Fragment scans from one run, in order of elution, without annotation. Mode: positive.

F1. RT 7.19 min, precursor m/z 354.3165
75.027 ... 248, 95.014 ... 129, 109.063 ... 195, 141.116 ... 98, 145.104 ... 141, 152.012 ... 104, 179.065 ... 113, 262.994 ... 184, 272.789 ... 151, 287.998 ... 100, 295.274 ... 151, 312.299 ... 72, 312.811 ... 129, 313.293 ... 162, 314.307 ... 244, 316.229 ... 149, 330.820 ... 135, 331.302 ... 999, 332.298 ... 121, 333.149 ... 125, 333.294 ... 84, 335.232 ... 147, 341.246 ... 59, 349.313 ... 201, 354.313 ... 807

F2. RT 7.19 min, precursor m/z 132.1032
86.099 ... 385, 109.014 ... 165, 109.074 ... 96, 132.104 ... 999

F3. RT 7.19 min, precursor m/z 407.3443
95.081 ... 67, 95.088 ... 88, 124.999 ... 55, 144.052 ... 74, 154.986 ... 114, 184.077 ... 999, 185.070 ... 111, 188.997 ... 87, 197.009 ... 59, 208.108 ... 44, 213.014 ... 64, 263.261 ... 75, 264.267 ... 355, 265.277 ... 280, 296.293 ... 49, 303.779 ... 57, 313.908 ... 54, 314.739 ... 54, 321.758 ... 112, 324.745 ... 44, 354.218 ... 56, 387.219 ... 46, 391.202 ... 57, 391.356 ... 68, 398.841 ... 57, 399.340 ... 80

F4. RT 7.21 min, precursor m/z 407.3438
85.103 ... 92, 155.045 ... 81, 184.074 ... 999, 185.077 ... 55, 189.992 ... 59, 194.190 ... 76, 256.734 ... 49, 262.250 ... 69, 264.271 ... 419, 265.276 ... 205, 267.278 ... 71, 276.904 ... 58, 321.223 ... 28, 334.146 ... 43, 349.345 ... 60, 366.383 ... 48, 369.336 ... 44, 385.174 ... 57, 386.979 ... 38, 398.337 ... 125, 398.839 ... 54, 405.200 ... 29, 405.286 ... 41

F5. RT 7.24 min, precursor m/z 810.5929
184.073 ... 999, 185.078 ... 63, 413.032 ... 21, 810.599 ... 211

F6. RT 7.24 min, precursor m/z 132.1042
86.097 ... 405, 111.019 ... 135, 114.955 ... 242, 115.965 ... 113, 125.968 ... 142, 132.106 ... 999

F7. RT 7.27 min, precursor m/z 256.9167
115.966 ... 247, 139.983 ... 505, 157.076 ... 56, 173.977 ... 290, 193.872 ... 283, 215.887 ... 231, 215.922 ... 267, 217.867 ... 302, 228.904 ... 406, 230.877 ... 307, 233.892 ... 999, 235.897 ... 342, 243.881 ... 259, 249.861 ... 271, 250.853 ... 203, 251.900 ... 251, 252.916 ... 255

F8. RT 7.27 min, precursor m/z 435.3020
111.116 ... 292, 115.042 ... 386, 124.998 ... 243, 163.017 ... 407, 163.109 ... 374, 164.020 ... 300, 164.890 ... 312, 166.053 ... 374, 184.072 ... 999, 212.011 ... 267, 222.040 ... 460, 227.038 ... 259, 235.105 ... 263, 237.095 ... 247, 241.989 ... 362, 246.106 ... 547, 253.021 ... 243, 256.064 ... 251, 261.115 ... 444, 265.053 ... 271, 273.015 ... 292, 307.157 ... 350, 347.235 ... 267, 394.267 ... 288, 401.183 ... 284, 406.709 ... 296, 415.735 ... 263, 435.303 ... 300

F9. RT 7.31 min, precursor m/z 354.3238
95.013 ... 173, 97.050 ... 357, 99.063 ... 196, 113.083 ... 220, 136.089 ... 205, 147.084 ... 440, 172.121 ... 234, 203.187 ... 161, 310.927 ... 223, 311.850 ... 38, 312.122 ... 123, 312.863 ... 246, 313.296 ... 278, 314.992 ... 111, 331.258 ... 325, 331.304 ... 999, 331.371 ... 217, 332.309 ... 237, 333.807 ... 176, 338.203 ... 167, 349.316 ... 141, 354.320 ... 700

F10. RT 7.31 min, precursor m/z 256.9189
115.965 ... 396, 143.966 ... 198, 194.883 ... 254, 196.103 ... 325, 202.861 ... 345, 207.870 ... 170, 210.887 ... 468, 215.896 ... 242, 217.884 ... 420, 228.897 ... 452, 231.924 ... 95, 233.904 ... 999, 235.895 ... 190, 235.921 ... 52, 239.006 ... 131, 251.910 ... 634, 252.913 ... 325

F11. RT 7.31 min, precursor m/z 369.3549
107.086 ... 613, 119.089 ... 517, 127.110 ... 999, 129.043 ... 534, 132.091 ... 578, 135.115 ... 596, 175.001 ... 421, 186.134 ... 526, 189.173 ... 824, 199.138 ... 727, 206.197 ... 780, 221.223 ... 456, 233.232 ... 649, 234.232 ... 228, 257.224 ... 622, 284.114 ... 500, 287.258 ... 762, 309.286 ... 596, 331.976 ... 718, 345.775 ... 692, 353.325 ... 237, 364.161 ... 789, 365.304 ... 210, 367.187 ... 491

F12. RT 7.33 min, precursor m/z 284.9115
83.089 ... 276, 185.887 ... 325, 233.881 ... 190, 233.918 ... 375, 238.878 ... 366, 243.884 ... 678, 247.882 ... 244, 250.830 ... 90, 251.912 ... 240, 255.122 ... 221, 261.900 ... 999, 262.898 ... 470, 263.894 ... 212, 267.166 ... 289, 279.905 ... 434, 280.920 ... 325, 281.899 ... 362

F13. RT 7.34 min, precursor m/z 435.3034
95.096 ... 285, 102.972 ... 258, 158.116 ... 340, 163.951 ... 237, 171.029 ... 268, 173.018 ... 251, 181.032 ... 230, 184.081 ... 999, 202.994 ... 312, 248.056 ... 258, 258.891 ... 323, 261.190 ... 271, 265.065 ... 244, 267.100 ... 220, 273.008 ... 233, 274.021 ... 220, 275.995 ... 233, 294.703 ... 275, 339.246 ... 216, 349.214 ... 281, 360.201 ... 244, 405.272 ... 251, 410.279 ... 326, 412.294 ... 251, 424.821 ... 233, 426.817 ... 247, 433.219 ... 220, 435.304 ... 333

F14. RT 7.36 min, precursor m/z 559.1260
162.908 ... 122, 172.036 ... 161, 195.938 ... 138, 207.017 ... 74, 208.933 ... 43, 224.061 ... 235, 228.012 ... 39, 266.995 ... 175, 267.994 ... 70, 293.024 ... 163, 327.902 ... 146, 338.979 ... 119, 358.060 ... 136, 367.323 ... 111, 371.113 ... 140, 373.152 ... 155, 374.077 ... 97, 374.173 ... 23, 384.919 ... 138, 491.976 ... 60, 493.824 ... 165, 500.751 ... 134, 505.487 ... 173, 510.723 ... 39, 522.127 ... 82, 528.333 ... 122, 543.324 ... 117, 559.132 ... 999

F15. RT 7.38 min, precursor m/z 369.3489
96.088 ... 204, 119.087 ... 852, 123.115 ... 540, 129.041 ... 576, 133.105 ... 372, 135.107 ... 464, 147.002 ... 428, 147.117 ... 464, 149.126 ... 474, 161.129 ... 632, 165.161 ... 999, 194.197 ... 214, 201.163 ... 545, 203.165 ... 367, 203.186 ... 530, 215.166 ... 413, 219.212 ... 459, 229.187 ... 403, 257.223 ... 219, 259.244 ... 362, 293.156 ... 347, 295.150 ... 285, 299.268 ... 606, 309.120 ... 214, 355.052 ... 296, 367.068 ... 224, 367.143 ... 326, 367.803 ... 245

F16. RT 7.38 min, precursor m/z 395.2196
109.105 ... 126, 124.990 ... 144, 156.984 ... 107, 157.021 ... 139, 171.001 ... 281, 174.997 ... 211, 177.001 ... 164, 184.072 ... 999, 185.010 ... 136, 185.083 ... 131, 189.000 ... 116, 195.075 ... 106, 209.078 ... 190, 223.100 ... 146, 240.053 ... 115, 247.050 ... 101, 264.267 ... 713, 309.099 ... 103, 313.161 ... 131, 331.173 ... 148, 333.158 ... 113, 340.357 ... 125, 349.192 ... 312, 354.195 ... 141, 367.198 ... 448, 369.191 ... 277, 371.163 ... 103, 372.211 ... 282

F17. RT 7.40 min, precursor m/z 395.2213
127.147 ... 153, 174.986 ... 148, 178.997 ... 139, 181.016 ... 170, 184.074 ... 999, 203.040 ... 245, 236.296 ... 156, 247.240 ... 136, 262.251 ... 158, 264.264 ... 898, 313.176 ... 185, 314.164 ... 166, 325.963 ... 138, 329.166 ... 149, 331.185 ... 141, 333.179 ... 134, 340.368 ... 206, 342.364 ... 153, 349.180 ... 586, 351.200 ... 170, 358.404 ... 141, 367.194 ... 739, 369.202 ... 171, 372.204 ... 591, 373.218 ... 136, 374.191 ... 144, 374.214 ... 203, 384.320 ... 181

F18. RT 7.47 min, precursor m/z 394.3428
96.088 ... 37, 149.178 ... 36, 153.051 ... 93, 158.909 ... 51, 171.035 ... 112, 177.160 ... 39, 182.901 ... 79, 184.074 ... 999, 185.071 ... 67, 231.106 ... 92, 236.240 ... 135, 241.085 ... 155, 262.250 ... 155, 263.253 ... 169, 264.268 ... 588, 265.275 ... 261, 313.174 ... 93, 324.795 ... 51, 331.163 ... 104, 341.374 ... 102, 349.196 ... 62, 365.356 ... 79, 365.799 ... 53, 367.198 ... 102, 372.197 ... 169, 374.202 ... 88, 384.315 ... 164, 385.833 ... 130

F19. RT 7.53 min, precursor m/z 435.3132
109.098 ... 200, 158.011 ... 209, 167.974 ... 167, 181.049 ... 217, 184.072 ... 999, 184.993 ... 206, 200.995 ... 237, 207.071 ... 189, 209.083 ... 156, 209.990 ... 220, 220.059 ... 189, 224.058 ... 287, 233.119 ... 186, 265.288 ... 217, 269.082 ... 178, 274.072 ... 147, 290.240 ... 153, 303.148 ... 223, 322.906 ... 214, 333.120 ... 164, 333.168 ... 161, 338.192 ... 225, 339.185 ... 290, 369.358 ... 284, 396.215 ... 153, 399.093 ... 164, 426.289 ... 189, 427.291 ... 214

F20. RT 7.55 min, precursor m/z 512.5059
171.097 ... 108, 176.041 ... 145, 179.066 ... 173, 189.132 ... 142, 256.259 ... 173, 283.250 ... 147, 285.261 ... 97, 351.216 ... 155, 358.815 ... 121, 362.133 ... 181, 388.897 ... 155, 389.300 ... 153, 423.348 ... 110, 464.158 ... 125, 472.755 ... 63, 473.238 ... 73, 478.297 ... 199, 478.340 ... 99, 510.420 ... 91, 512.510 ... 999

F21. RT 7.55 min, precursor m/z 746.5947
107.061 ... 110, 119.086 ... 77, 139.150 ... 68, 160.990 ... 52, 181.019 ... 97, 184.071 ... 999, 195.066 ... 77, 264.982 ... 73, 274.946 ... 98, 284.806 ... 92, 359.762 ... 85, 385.354 ... 85, 417.202 ... 88, 435.811 ... 106, 443.230 ... 101, 480.344 ... 94, 565.558 ... 92, 592.314 ... 90, 637.542 ... 82, 651.536 ... 72, 657.719 ... 116, 660.519 ... 61, 704.568 ... 61, 705.487 ... 86, 711.640 ... 54, 743.435 ... 60, 744.578 ... 282, 746.598 ... 387

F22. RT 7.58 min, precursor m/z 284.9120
97.100 ... 352, 113.062 ... 386, 116.973 ... 280, 125.131 ... 362, 176.983 ... 294, 215.886 ... 87, 228.066 ... 275, 235.883 ... 208, 238.876 ... 280, 243.883 ... 999, 245.905 ... 97, 259.913 ... 323, 261.895 ... 642, 261.937 ... 415, 263.885 ... 183, 269.041 ... 169, 283.149 ... 319

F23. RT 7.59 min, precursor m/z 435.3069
125.006 ... 285, 142.028 ... 200, 142.992 ... 172, 150.104 ... 197, 159.032 ... 197, 163.011 ... 170, 174.990 ... 216, 181.054 ... 192, 183.031 ... 167, 184.075 ... 999, 189.017 ... 140, 213.005 ... 164, 217.043 ... 224, 224.961 ... 186, 231.876 ... 186, 258.910 ... 183, 263.264 ... 266, 265.278 ... 172, 294.109 ... 134, 339.172 ... 153, 352.760 ... 153, 364.180 ... 161, 371.214 ... 172, 413.792 ... 222, 415.222 ... 175, 426.290 ... 227, 433.281 ... 137, 433.331 ... 233

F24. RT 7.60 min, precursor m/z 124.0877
93.953 ... 77, 124.087 ... 999

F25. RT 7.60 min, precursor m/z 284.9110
124.119 ... 486, 127.111 ... 103, 149.138 ... 341, 157.100 ... 308, 159.942 ... 327, 192.873 ... 406, 202.865 ... 402, 202.972 ... 336, 212.084 ... 313, 228.899 ... 285, 232.865 ... 346, 233.893 ... 999, 239.879 ... 276, 242.898 ... 322, 243.155 ... 434, 243.234 ... 341, 243.888 ... 332, 251.909 ... 327, 256.896 ... 336, 261.904 ... 509, 262.894 ... 313, 263.885 ... 425, 267.162 ... 360, 279.899 ... 514, 280.916 ... 402, 281.891 ... 299

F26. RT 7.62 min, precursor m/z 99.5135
83.086 ... 176, 88.006 ... 999, 97.011 ... 812

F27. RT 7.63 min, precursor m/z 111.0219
87.973 ... 755, 88.006 ... 488, 98.966 ... 500, 100.015 ... 999, 107.015 ... 701, 109.019 ... 642, 111.023 ... 600

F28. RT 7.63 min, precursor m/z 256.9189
97.104 ... 393, 115.963 ... 353, 133.971 ... 285, 141.114 ... 325, 192.876 ... 330, 195.142 ... 267, 197.084 ... 479, 210.060 ... 267, 211.863 ... 77, 217.064 ... 81, 217.092 ... 54, 223.004 ... 208, 228.899 ... 330, 229.899 ... 330, 230.878 ... 434, 233.902 ... 999, 251.917 ... 624

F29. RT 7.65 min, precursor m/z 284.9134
109.101 ... 206, 116.976 ... 309, 160.006 ... 220, 167.079 ... 240, 192.874 ... 79, 196.129 ... 213, 199.875 ... 137, 215.892 ... 299, 220.866 ... 192, 226.968 ... 244, 231.023 ... 82, 233.894 ... 446, 235.901 ... 148, 239.956 ... 45, 243.882 ... 247, 244.050 ... 254, 249.850 ... 137, 251.123 ... 233, 253.911 ... 161, 261.895 ... 999, 263.889 ... 728, 265.108 ... 233, 279.915 ... 481

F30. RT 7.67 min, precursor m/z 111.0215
88.035 ... 319, 91.005 ... 999, 98.966 ... 924, 100.017 ... 956

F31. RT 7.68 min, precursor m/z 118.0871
104.945 ... 120, 118.088 ... 999

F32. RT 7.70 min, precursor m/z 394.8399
83.087 ... 112, 125.000 ... 123, 133.100 ... 101, 163.909 ... 91, 174.991 ... 85, 176.944 ... 95, 184.076 ... 999, 185.076 ... 44, 185.800 ... 30, 250.254 ... 161, 250.817 ... 22, 262.251 ... 86, 264.267 ... 324, 265.267 ... 313, 276.941 ... 95, 279.164 ... 67, 293.182 ... 106, 294.762 ... 82, 313.169 ... 59, 331.187 ... 71, 331.830 ... 64, 349.774 ... 82, 350.937 ... 50, 386.343 ... 100, 392.230 ... 93, 393.287 ... 95, 393.336 ... 70

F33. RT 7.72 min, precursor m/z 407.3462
123.041 ... 105, 128.070 ... 136, 131.085 ... 110, 142.983 ... 150, 163.024 ... 268, 167.039 ... 169, 175.985 ... 67, 181.054 ... 143, 184.074 ... 934, 185.079 ... 242, 213.045 ... 100, 217.018 ... 69, 264.268 ... 999, 265.264 ... 107, 266.268 ... 152, 287.061 ... 48, 293.186 ... 135, 323.814 ... 126, 331.335 ... 250, 367.836 ... 31, 398.833 ... 157

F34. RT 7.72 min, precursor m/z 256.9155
77.006 ... 327, 111.090 ... 380, 115.967 ... 454, 116.974 ... 380, 118.968 ... 305, 133.984 ... 436, 173.103 ... 305, 174.859 ... 358, 192.877 ... 489, 195.130 ... 57, 210.876 ... 270, 212.886 ... 345, 215.888 ... 694, 217.883 ... 619, 219.209 ... 249, 220.877 ... 231, 233.899 ... 999, 234.911 ... 462, 251.911 ... 166, 252.906 ... 83, 253.907 ... 476

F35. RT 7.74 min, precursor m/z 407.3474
126.059 ... 187, 138.986 ... 139, 174.880 ... 152, 184.073 ... 999, 184.149 ... 48, 185.009 ... 133, 187.870 ... 48, 198.227 ... 135, 219.991 ... 85, 237.026 ... 73, 258.839 ... 214, 262.263 ... 119, 264.267 ... 541, 265.280 ... 237, 304.985 ... 92, 338.230 ... 135, 349.183 ... 114, 354.201 ... 106, 357.191 ... 121, 358.813 ... 35, 372.157 ... 140, 385.162 ... 102, 398.833 ... 219, 405.172 ... 85, 405.218 ... 73, 405.249 ... 98

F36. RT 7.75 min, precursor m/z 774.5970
101.069 ... 86, 122.025 ... 61, 133.935 ... 51, 152.030 ... 72, 184.075 ... 999, 185.077 ... 221, 214.024 ... 101, 221.043 ... 60, 264.280 ... 65, 299.034 ... 60, 354.056 ... 96, 421.700 ... 44, 454.718 ... 104, 475.201 ... 78, 494.349 ... 49, 496.667 ... 70, 577.196 ... 50, 577.514 ... 59, 588.576 ... 65, 643.529 ... 87, 693.968 ... 44, 695.102 ... 40, 711.537 ... 77, 717.669 ... 53, 754.607 ... 49, 772.613 ... 156, 772.693 ... 62, 774.600 ... 607

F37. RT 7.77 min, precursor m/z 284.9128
116.974 ... 247, 192.878 ... 138, 202.861 ... 178, 215.888 ... 164, 225.151 ... 261, 228.900 ... 367, 230.865 ... 193, 233.895 ... 247, 238.873 ... 156, 243.882 ... 222, 244.095 ... 47, 244.873 ... 62, 245.770 ... 109, 249.196 ... 360, 251.904 ... 316, 251.933 ... 407, 261.870 ... 349, 261.899 ... 999, 279.899 ... 483, 280.898 ... 247, 283.223 ... 327

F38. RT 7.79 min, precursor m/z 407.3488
97.101 ... 128, 121.099 ... 39, 125.001 ... 67, 163.009 ... 47, 184.073 ... 999, 186.079 ... 153, 187.157 ... 54, 219.225 ... 65, 264.267 ... 512, 265.266 ... 171, 274.262 ... 86, 282.782 ... 107, 340.167 ... 28, 405.126 ... 71

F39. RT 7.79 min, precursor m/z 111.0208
88.006 ... 135, 90.509 ... 375, 91.505 ... 196, 99.513 ... 999, 100.513 ... 344, 108.519 ... 964, 108.562 ... 70, 108.922 ... 44, 109.516 ... 273

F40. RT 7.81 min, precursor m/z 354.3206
93.037 ... 175, 99.064 ... 294, 113.076 ... 148, 115.966 ... 227, 121.074 ... 302, 135.058 ... 126, 147.098 ... 156, 163.111 ... 152, 177.844 ... 73, 193.193 ... 140, 199.024 ... 136, 292.833 ... 126, 295.166 ... 114, 303.291 ... 39, 313.288 ... 118, 314.309 ... 150, 315.820 ... 118, 316.807 ... 97, 331.256 ... 67, 331.304 ... 999, 332.169 ... 146, 332.301 ... 607, 351.886 ... 24, 354.317 ... 680

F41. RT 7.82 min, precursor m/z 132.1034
86.099 ... 250, 114.980 ... 83, 132.100 ... 999

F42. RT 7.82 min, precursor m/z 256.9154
103.078 ... 216, 174.866 ... 148, 185.877 ... 176, 189.010 ... 247, 215.872 ... 157, 216.889 ... 117, 233.898 ... 999, 235.893 ... 539, 238.221 ... 157, 248.880 ... 182, 251.850 ... 210, 251.911 ... 280, 253.895 ... 333

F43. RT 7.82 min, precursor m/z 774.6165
184.074 ... 999, 185.076 ... 268, 209.114 ... 88, 221.011 ... 57, 308.950 ... 95, 386.799 ... 31, 387.120 ... 34, 389.116 ... 46, 409.780 ... 27, 427.276 ... 58, 469.518 ... 74, 482.177 ... 27, 489.768 ... 35, 505.326 ... 36, 542.910 ... 42, 559.435 ... 43, 593.455 ... 76, 630.609 ... 26, 638.443 ... 27, 770.609 ... 37, 771.565 ... 22, 772.611 ... 141

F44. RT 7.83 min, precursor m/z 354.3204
117.071 ... 224, 118.075 ... 112, 123.120 ... 179, 131.088 ... 46, 147.082 ... 34, 165.168 ... 74, 191.137 ... 117, 201.165 ... 104, 254.828 ... 59, 274.789 ... 72, 279.154 ... 128, 297.280 ... 83, 313.289 ... 428, 314.294 ... 170, 331.302 ... 999, 331.368 ... 99, 332.288 ... 85, 332.309 ... 101, 332.336 ... 50, 333.273 ... 56, 333.317 ... 74, 338.932 ... 42, 339.268 ... 139, 349.306 ... 154, 351.837 ... 136, 354.315 ... 772

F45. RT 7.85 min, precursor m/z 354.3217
75.026 ... 125, 99.066 ... 237, 101.042 ... 213, 117.071 ... 186, 125.079 ... 108, 127.146 ... 119, 147.083 ... 141, 197.172 ... 73, 221.057 ... 118, 251.278 ... 127, 266.141 ... 81, 270.237 ... 110, 313.281 ... 122, 314.292 ... 94, 331.302 ... 999, 332.310 ... 286, 333.312 ... 64, 338.218 ... 106, 338.268 ... 102, 338.991 ... 30, 339.286 ... 111, 349.302 ... 122, 354.318 ... 656

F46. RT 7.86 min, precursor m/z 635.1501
136.087 ... 206, 184.071 ... 260, 229.050 ... 214, 285.030 ... 241, 301.984 ... 42, 334.278 ... 103, 373.125 ... 172, 393.152 ... 155, 453.149 ... 76, 533.909 ... 98, 603.507 ... 103, 632.461 ... 110, 633.152 ... 999, 635.158 ... 459

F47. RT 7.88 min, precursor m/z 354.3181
87.054 ... 128, 95.015 ... 339, 99.065 ... 108, 117.074 ... 83, 127.111 ... 178, 131.089 ... 134, 135.085 ... 329, 145.101 ... 112, 147.083 ... 254, 177.097 ... 126, 182.873 ... 120, 188.006 ... 99, 207.214 ... 147, 215.994 ... 168, 303.266 ... 143, 313.291 ... 166, 314.290 ... 64, 329.150 ... 124, 331.153 ... 101, 331.306 ... 999, 332.306 ... 267, 332.968 ... 99, 333.308 ... 151, 333.844 ... 157, 338.331 ... 101, 349.278 ... 74, 350.322 ... 103, 354.318 ... 803

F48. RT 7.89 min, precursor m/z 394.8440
109.103 ... 154, 121.099 ... 141, 133.917 ... 59, 170.995 ... 59, 184.076 ... 999, 245.843 ... 48, 245.947 ... 39, 264.265 ... 363, 265.273 ... 197, 266.271 ... 121, 297.236 ... 79, 313.161 ... 96, 315.174 ... 107, 331.182 ... 57, 340.356 ... 107, 341.255 ... 87, 355.194 ... 124, 355.788 ... 73, 357.299 ... 136, 359.220 ... 95, 367.206 ... 205, 372.199 ... 59, 373.218 ... 112, 375.170 ... 95, 378.792 ... 149, 384.323 ... 110, 393.196 ... 95

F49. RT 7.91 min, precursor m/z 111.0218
88.007 ... 488, 89.001 ... 483, 97.008 ... 567, 97.953 ... 544, 98.014 ... 460, 100.018 ... 999, 100.958 ... 380, 101.005 ... 160, 106.017 ... 961, 108.878 ... 131, 109.020 ... 685

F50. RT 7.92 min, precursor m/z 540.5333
173.032 ... 130, 181.029 ... 160, 247.951 ... 47, 255.242 ... 209, 256.266 ... 69, 274.279 ... 213, 281.297 ... 227, 282.278 ... 162, 283.257 ... 174, 283.283 ... 152, 285.300 ... 164, 311.287 ... 138, 311.317 ... 150, 313.308 ... 191, 356.064 ... 116, 369.187 ... 83, 374.672 ... 118, 393.331 ... 61, 496.446 ... 43, 497.352 ... 85, 519.013 ... 195, 540.536 ... 999

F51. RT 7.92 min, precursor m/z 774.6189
184.072 ... 999, 185.075 ... 105, 203.182 ... 60, 237.117 ... 109, 244.003 ... 92, 292.826 ... 52, 304.004 ... 78, 306.182 ... 81, 370.349 ... 65, 386.973 ... 76, 404.972 ... 37, 441.281 ... 54, 443.349 ... 44, 463.369 ... 55, 505.343 ... 92, 588.564 ... 50, 616.585 ... 65, 694.011 ... 58, 711.369 ... 55, 716.834 ... 52, 755.561 ... 73, 770.627 ... 46, 771.586 ... 124, 772.525 ... 45, 772.613 ... 59

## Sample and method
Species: Homo sapiens
Acquired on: maXis
Study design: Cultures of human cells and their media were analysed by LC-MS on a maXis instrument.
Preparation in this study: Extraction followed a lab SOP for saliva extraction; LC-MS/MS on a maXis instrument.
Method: maXis
Material: cell culture
Project: Human cell cultures
